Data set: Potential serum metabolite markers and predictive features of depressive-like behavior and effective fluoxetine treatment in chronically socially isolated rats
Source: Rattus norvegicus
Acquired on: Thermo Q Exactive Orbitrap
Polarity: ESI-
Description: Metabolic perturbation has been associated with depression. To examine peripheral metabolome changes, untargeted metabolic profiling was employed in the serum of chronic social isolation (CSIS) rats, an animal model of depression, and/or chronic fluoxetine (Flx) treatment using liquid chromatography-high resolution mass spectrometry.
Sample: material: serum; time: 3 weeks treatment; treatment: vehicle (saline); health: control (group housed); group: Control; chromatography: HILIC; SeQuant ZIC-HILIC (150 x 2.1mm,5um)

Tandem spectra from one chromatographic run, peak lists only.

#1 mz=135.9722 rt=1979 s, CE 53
Strong (25-100%): m/z 111.192 89.123 84.220 82.625 54.782 53.720

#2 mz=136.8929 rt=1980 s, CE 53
Strong (25-100%): m/z 114.156 105.993 52.936

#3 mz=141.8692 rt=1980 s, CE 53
Strong (25-100%): m/z 82.357 64.870 64.769 63.294

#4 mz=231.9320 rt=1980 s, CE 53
Strong (25-100%): m/z 223.157 219.180 96.908 88.921 61.988

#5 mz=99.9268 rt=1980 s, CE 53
Strong (25-100%): m/z 91.973 83.439 63.183 61.845 51.335

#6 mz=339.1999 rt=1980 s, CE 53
Strong (25-100%): m/z 299.349 183.013 123.203 117.498 91.975 73.502 73.497 62.374 60.569
